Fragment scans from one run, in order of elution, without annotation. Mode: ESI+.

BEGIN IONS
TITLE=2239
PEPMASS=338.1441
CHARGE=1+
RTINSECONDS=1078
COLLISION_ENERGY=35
129.9568 999
202.0479 27
257.9932 21
266.2727 11
276.2030 73
291.9615 610
293.3091 46
294.0396 49
319.3651 37
END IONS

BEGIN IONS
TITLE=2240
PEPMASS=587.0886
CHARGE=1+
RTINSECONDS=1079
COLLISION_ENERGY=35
365.1471 84
395.1533 999
425.0695 10
437.0518 13
455.1236 138
END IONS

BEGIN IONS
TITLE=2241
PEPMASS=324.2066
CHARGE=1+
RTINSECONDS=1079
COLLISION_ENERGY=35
212.1082 28
268.1291 999
END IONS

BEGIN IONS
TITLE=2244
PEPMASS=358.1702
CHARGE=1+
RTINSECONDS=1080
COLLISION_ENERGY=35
115.0025 69
132.9753 32
150.0966 17
208.9274 165
225.8620 16
258.0477 10
258.7860 455
295.0578 999
298.2371 16
312.1414 17
314.0120 26
336.9418 14
340.0908 268
340.8939 715
END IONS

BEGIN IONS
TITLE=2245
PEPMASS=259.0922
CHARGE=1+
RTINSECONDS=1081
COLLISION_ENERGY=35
83.9869 14
129.9512 999
END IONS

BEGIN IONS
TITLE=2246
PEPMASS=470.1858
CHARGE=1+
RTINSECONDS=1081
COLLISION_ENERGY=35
243.9442 683
245.0260 501
276.9179 999
341.7968 453
407.1526 640
425.0127 455
452.8777 454
END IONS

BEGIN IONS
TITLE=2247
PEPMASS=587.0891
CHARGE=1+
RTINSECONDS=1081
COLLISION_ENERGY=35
365.0857 101
395.0381 999
437.1145 18
455.1434 145
END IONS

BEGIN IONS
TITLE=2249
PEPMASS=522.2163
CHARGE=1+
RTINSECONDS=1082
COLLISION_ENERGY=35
164.9493 134
166.0202 46
182.0102 999
183.0070 469
314.1600 24
315.1683 14
390.9495 30
393.8807 102
END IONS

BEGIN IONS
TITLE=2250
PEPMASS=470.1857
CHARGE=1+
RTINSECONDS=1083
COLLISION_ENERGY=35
409.0925 999
END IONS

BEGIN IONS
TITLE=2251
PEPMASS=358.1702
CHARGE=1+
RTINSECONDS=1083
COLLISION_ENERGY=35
114.9549 44
150.0493 34
162.9377 15
178.8742 27
208.9124 110
222.8065 14
226.0142 39
258.7426 401
294.3439 239
294.9501 999
296.2168 17
312.1212 11
339.8601 90
340.8503 725
END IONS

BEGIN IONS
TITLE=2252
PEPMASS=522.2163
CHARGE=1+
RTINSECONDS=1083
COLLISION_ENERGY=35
164.9349 170
166.0464 40
181.9772 999
182.9504 285
184.0186 30
315.1137 13
353.1322 14
361.8842 18
395.2509 232
END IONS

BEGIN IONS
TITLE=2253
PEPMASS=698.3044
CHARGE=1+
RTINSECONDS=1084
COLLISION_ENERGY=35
518.2867 439
566.0593 300
633.4539 999
END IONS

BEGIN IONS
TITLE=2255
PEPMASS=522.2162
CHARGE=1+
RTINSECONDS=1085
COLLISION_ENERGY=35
164.9933 235
166.0592 64
181.9597 999
183.0699 483
314.1243 32
315.1488 15
345.0108 14
352.8160 14
390.8831 30
394.0308 79
END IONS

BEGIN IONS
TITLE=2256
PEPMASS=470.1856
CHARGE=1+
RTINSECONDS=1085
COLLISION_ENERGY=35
432.3696 999
441.8344 550
452.7685 606
END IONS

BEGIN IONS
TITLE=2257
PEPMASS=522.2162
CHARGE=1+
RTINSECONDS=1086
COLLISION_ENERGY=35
164.9196 142
165.9992 33
182.0002 999
183.0132 264
183.9171 33
315.0857 23
361.7162 19
395.1640 179
END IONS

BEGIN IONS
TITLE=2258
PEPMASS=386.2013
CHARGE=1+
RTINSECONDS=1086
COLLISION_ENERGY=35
114.9963 190
182.0952 859
256.9258 136
278.1339 147
294.9678 999
340.4197 322
344.7765 134
357.6642 161
368.1829 460
END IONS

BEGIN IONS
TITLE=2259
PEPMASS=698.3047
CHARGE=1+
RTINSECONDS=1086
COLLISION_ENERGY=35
357.1592 920
610.0125 999
670.6697 674
679.8214 772
END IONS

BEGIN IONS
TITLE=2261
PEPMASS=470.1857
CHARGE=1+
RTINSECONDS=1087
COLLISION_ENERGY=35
251.1241 999
END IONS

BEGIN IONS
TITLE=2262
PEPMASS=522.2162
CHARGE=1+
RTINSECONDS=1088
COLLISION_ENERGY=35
164.9902 159
166.0384 42
182.0078 999
182.9717 304
184.0141 27
315.1749 19
361.8342 13
395.0193 210
END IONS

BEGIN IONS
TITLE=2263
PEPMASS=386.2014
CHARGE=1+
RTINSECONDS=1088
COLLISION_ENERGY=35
181.9266 999
258.8869 382
288.3100 407
295.0702 861
321.0867 359
329.7380 186
339.9638 543
341.9678 308
366.0318 187
368.7745 236
376.9082 186
END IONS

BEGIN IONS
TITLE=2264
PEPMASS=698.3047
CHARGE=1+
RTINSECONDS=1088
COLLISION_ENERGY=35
569.1320 792
651.9772 728
671.4474 658
680.2470 659
682.2900 999
END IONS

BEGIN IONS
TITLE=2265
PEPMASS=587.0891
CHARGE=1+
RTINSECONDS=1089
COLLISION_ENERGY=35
365.0944 85
395.1282 999
424.9332 17
437.1086 14
454.3516 19
455.1883 135
END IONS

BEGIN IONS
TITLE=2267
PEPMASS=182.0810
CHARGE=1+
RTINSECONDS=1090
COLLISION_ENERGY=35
135.9949 246
164.9596 999
END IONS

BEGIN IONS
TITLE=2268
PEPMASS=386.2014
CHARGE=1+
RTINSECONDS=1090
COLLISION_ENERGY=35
164.9493 112
181.9836 357
295.0683 999
298.3202 103
324.0835 122
325.0280 190
342.2076 234
345.1400 131
358.1750 93
368.3189 272
376.2316 146
END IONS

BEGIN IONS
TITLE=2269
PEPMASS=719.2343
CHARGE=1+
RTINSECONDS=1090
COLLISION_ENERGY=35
527.2729 930
556.9991 999
587.2062 794
END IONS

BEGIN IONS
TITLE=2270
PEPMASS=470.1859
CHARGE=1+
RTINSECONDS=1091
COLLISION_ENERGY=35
192.0106 120
323.3072 181
381.2524 156
407.3850 106
408.8392 95
425.1428 999
427.1648 194
453.3238 133
END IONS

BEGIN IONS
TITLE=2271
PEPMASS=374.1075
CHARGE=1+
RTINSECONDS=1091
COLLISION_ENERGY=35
122.9606 40
135.8679 75
164.9639 130
182.0312 999
284.0923 43
309.8581 81
312.1081 25
314.1020 28
329.1355 60
338.0872 84
338.8070 46
352.9814 48
356.0802 451
363.9514 19
372.1501 38
END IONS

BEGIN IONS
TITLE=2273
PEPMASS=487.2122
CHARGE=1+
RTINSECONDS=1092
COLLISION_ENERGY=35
146.8362 791
315.2059 574
358.3437 999
END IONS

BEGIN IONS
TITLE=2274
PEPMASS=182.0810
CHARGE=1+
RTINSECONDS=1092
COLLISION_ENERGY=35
135.9812 240
164.9591 999
END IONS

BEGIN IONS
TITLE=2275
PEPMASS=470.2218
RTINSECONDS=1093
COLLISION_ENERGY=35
397.0572 999
423.1207 908
442.3538 826
451.5127 910
END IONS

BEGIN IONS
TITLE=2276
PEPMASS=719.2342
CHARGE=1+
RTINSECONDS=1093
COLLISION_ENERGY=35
673.5396 999
701.2565 593
END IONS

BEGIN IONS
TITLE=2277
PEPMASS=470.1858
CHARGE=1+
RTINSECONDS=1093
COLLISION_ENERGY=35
226.9129 231
411.2674 348
425.1637 999
452.9524 925
459.3322 377
END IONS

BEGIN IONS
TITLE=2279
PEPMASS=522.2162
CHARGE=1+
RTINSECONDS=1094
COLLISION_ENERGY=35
165.0145 147
181.9975 999
314.1161 33
END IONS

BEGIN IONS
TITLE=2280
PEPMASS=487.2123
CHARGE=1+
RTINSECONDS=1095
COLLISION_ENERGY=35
277.2171 436
279.0484 436
397.1030 476
400.8636 999
469.3896 620
END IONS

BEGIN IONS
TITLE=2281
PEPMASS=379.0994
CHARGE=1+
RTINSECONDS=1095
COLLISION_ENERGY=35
246.9388 173
261.2410 111
291.0606 84
297.0500 132
303.8792 61
305.2335 459
317.0084 144
318.8994 114
332.8813 179
338.1049 104
343.0714 131
351.1586 86
361.1716 999
END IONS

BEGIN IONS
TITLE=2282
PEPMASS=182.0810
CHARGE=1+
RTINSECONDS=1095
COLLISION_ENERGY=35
135.9867 258
164.9867 999
END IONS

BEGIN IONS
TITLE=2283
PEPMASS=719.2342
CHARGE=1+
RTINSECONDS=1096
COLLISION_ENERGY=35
358.9285 551
527.2922 999
END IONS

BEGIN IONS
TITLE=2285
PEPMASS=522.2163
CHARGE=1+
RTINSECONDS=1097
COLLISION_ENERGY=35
164.9641 156
182.0114 999
314.1260 35
END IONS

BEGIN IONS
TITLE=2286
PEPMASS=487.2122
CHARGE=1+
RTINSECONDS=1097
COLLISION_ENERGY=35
311.1185 633
325.3160 998
358.0165 927
360.0340 561
397.1796 999
END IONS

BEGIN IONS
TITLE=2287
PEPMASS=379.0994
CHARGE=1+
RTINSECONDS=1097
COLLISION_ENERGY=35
129.0558 79
181.0316 402
187.1437 58
247.1766 264
261.2606 47
264.8794 68
275.1013 144
305.2584 397
332.3425 74
333.3077 63
361.0931 999
END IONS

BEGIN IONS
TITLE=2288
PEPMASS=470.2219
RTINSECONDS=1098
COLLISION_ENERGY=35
401.0406 420
424.3288 999
END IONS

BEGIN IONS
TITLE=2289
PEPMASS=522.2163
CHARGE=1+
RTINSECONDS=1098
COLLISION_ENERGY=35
148.1537 26
164.9194 60
166.0326 159
181.9857 999
183.0428 765
184.0919 98
184.8764 12
319.2180 15
344.2097 20
344.9502 14
360.2135 15
361.7040 15
364.1924 20
383.0698 14
393.0601 23
395.0809 259
396.1310 388
420.0997 11
435.2324 18
459.8859 20
479.1476 16
END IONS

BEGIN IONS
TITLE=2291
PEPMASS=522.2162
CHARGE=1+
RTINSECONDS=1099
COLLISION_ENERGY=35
165.0221 167
181.9582 999
314.1172 33
END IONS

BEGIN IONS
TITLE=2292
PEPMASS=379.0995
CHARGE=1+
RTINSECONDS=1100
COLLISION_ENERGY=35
152.8423 77
181.9766 142
216.1197 70
247.0637 451
249.1860 64
274.8268 116
292.1131 90
303.3610 149
305.2775 999
314.3115 123
321.1129 51
324.7587 77
335.1656 123
361.2655 738
END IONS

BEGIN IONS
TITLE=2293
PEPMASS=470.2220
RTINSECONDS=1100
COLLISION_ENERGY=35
337.3744 632
421.4247 681
442.2186 999
452.0076 497
END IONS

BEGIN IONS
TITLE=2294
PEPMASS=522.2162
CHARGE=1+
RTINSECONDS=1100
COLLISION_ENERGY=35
148.0097 21
165.0168 149
165.9493 225
182.0689 999
183.0688 930
184.0840 44
317.3132 15
334.9646 21
344.2584 20
344.8703 64
350.4238 15
363.0397 24
391.2402 21
395.0850 525
396.1945 334
426.8165 20
460.1364 24
477.2373 26
478.9695 12
END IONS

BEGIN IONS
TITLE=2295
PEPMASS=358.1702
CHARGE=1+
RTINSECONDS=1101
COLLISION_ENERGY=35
199.1382 51
210.2399 47
257.2564 38
258.9841 156
286.0651 197
294.2090 108
294.8884 89
295.9240 571
313.1703 999
315.2348 60
END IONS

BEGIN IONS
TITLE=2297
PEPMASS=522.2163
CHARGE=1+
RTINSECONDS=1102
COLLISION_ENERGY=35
165.0408 160
166.0697 24
182.0195 999
183.0525 390
184.0197 57
185.0153 17
343.1489 15
395.1492 312
396.1783 214
460.5400 30
479.0325 15
END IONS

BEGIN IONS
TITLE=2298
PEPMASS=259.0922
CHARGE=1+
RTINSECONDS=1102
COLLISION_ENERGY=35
83.9762 13
129.9300 999
241.1377 15
END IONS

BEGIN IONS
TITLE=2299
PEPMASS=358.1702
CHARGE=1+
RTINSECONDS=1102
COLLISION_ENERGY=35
144.8855 52
208.2073 44
208.9564 105
260.2834 40
286.3063 48
294.2307 224
295.1197 404
295.9923 999
313.1157 898
341.2711 636
341.8955 596
END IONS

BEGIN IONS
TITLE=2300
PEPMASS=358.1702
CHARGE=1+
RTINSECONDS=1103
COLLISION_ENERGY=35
180.0430 42
189.9988 60
205.0940 86
238.0314 81
250.0532 70
271.1885 425
272.1248 141
288.8152 42
294.1552 540
294.7575 118
295.9387 123
296.9096 212
300.0221 53
306.8205 158
314.9742 67
316.2244 254
324.0727 63
324.9268 999
341.3185 70
342.6990 810
345.0905 42
350.2504 46
END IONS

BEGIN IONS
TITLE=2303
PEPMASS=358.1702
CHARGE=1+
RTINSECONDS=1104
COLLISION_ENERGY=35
114.9450 73
150.0603 21
208.8080 101
226.1569 25
258.0433 41
258.8464 288
276.8917 17
294.8459 999
312.2452 23
339.9321 114
340.8466 617
END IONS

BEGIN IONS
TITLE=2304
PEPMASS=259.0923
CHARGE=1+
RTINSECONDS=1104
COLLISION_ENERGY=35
130.0056 999
END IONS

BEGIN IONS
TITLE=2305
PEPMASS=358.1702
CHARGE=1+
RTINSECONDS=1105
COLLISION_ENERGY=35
129.9666 44
210.8690 44
212.2017 37
228.2204 48
231.1239 44
242.1313 70
259.0380 67
271.3065 225
272.0768 162
294.1462 914
296.1664 88
296.8971 118
306.9427 44
313.1749 70
314.0762 247
316.2710 74
324.8546 999
328.7071 40
337.3824 172
342.2691 288
342.9787 614
END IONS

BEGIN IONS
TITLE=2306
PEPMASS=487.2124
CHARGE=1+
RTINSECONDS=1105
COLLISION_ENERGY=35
147.9138 999
398.1328 224
399.9832 483
426.2190 367
452.4772 331
END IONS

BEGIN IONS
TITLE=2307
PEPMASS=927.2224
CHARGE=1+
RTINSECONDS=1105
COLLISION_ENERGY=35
836.3615 999
END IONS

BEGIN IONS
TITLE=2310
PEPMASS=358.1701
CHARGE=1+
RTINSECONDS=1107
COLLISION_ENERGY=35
114.9351 43
150.0292 40
163.0259 12
208.9345 119
226.0690 13
256.9740 12
258.2101 37
258.8792 278
294.2070 116
294.9028 999
312.1035 12
314.2928 20
339.7700 89
340.8031 645
END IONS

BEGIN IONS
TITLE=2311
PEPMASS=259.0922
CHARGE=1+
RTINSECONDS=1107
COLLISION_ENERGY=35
83.9597 19
129.9051 999
241.2498 14
END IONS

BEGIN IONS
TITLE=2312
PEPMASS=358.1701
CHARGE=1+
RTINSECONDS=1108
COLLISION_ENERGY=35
105.9107 34
114.9933 119
116.9565 33
212.1461 36
228.7408 112
250.1433 80
271.2062 202
271.9904 105
287.1247 85
288.7130 78
294.1703 999
295.2310 109
295.8471 36
296.8073 203
298.9179 88
300.0698 55
314.2907 180
316.1937 58
324.9544 539
337.1641 49
342.3995 276
343.0799 650
END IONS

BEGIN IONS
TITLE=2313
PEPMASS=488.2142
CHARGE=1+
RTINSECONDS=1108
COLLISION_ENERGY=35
182.2310 999
248.9014 796
424.8638 920
END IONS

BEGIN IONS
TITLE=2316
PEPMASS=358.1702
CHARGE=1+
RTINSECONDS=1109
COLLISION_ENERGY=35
114.8908 40
132.9736 13
150.0811 21
162.9198 17
178.8135 28
208.9025 101
258.2554 106
258.9131 256
276.9272 16
294.9109 999
340.1093 112
340.8674 507
END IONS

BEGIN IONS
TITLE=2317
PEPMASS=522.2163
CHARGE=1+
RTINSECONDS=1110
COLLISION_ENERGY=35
165.0105 134
165.9492 29
182.0292 999
183.0275 213
184.0185 29
315.1919 14
343.7789 10
361.9927 13
395.1688 199
END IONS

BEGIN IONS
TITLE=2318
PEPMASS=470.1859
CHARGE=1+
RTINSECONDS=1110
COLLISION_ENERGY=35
285.1700 999
382.2038 481
394.7646 536
END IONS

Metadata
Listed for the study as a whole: Petroselinum crispum, blank sample
Acquired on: LTQ-FT (Thermo Fisher Scientific)
Sample: tissue: root; organism: Petroselinum crispum; cultivar: Paramount; treatment: cultivation shelf grown
Title: LC-MS analysis of parsley
